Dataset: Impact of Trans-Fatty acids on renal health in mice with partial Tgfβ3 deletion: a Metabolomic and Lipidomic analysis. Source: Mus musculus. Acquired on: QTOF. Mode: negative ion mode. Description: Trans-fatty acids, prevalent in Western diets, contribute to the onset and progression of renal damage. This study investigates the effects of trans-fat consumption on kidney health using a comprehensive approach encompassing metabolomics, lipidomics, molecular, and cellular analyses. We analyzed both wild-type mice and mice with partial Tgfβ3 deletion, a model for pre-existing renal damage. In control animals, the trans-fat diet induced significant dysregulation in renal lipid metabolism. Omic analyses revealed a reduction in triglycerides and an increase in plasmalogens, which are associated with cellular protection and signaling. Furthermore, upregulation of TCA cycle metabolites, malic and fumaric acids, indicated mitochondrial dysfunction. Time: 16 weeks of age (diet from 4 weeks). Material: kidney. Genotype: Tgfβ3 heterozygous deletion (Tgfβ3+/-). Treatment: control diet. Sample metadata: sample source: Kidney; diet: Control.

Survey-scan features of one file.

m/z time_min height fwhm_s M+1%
308.908 32.73 1.2e3 18 -
644.849 32.73 1.2e3 84 -
104.965 32.73 1.1e3 10 -
179.035 32.73 1.1e3 5 -
356.924 32.73 1.1e3 8 -
431.090 32.73 9.7e2 6 -
696.967 32.73 9.1e2 21 -
125.873 32.74 3.4e3 11 -
888.938 32.74 2.8e3 14 -
938.934 32.74 2.7e3 11 -
738.949 32.74 2.3e3 9 -
191.947 32.74 2.2e3 11 -
788.945 32.74 2.2e3 11 -
1038.928 32.74 2.0e3 14 -
206.974 32.74 1.7e3 11 -
423.125 32.74 1.6e3 8 -
605.161 32.74 1.5e3 10 50
688.952 32.74 1.5e3 10 -
462.975 32.74 1.2e3 78 -
524.041 32.74 1.1e3 6 -
513.135 32.74 1.0e3 7 -
256.893 32.74 9.6e2 18 -
1138.920 32.74 9.5e2 7 -
160.842 32.74 9.2e2 5 -
165.979 32.76 2.2e3 6 -
466.036 32.76 1.8e3 7 -
543.145 32.76 1.4e3 8 -
588.958 32.76 1.3e3 5 -
690.964 32.76 1.0e3 41 -
138.906 32.76 9.7e2 8 -
640.966 32.76 9.5e2 13 -
217.861 32.76 9.0e2 11 -
456.008 32.78 1.6e3 6 -
135.912 32.78 1.5e3 29 -
178.994 32.78 1.3e3 22 -
307.857 32.78 1.3e3 24 -
990.942 32.78 1.2e3 18 -
420.841 32.78 1.2e3 13 -
178.956 32.78 1.1e3 21 -
425.063 32.78 1.1e3 5 -
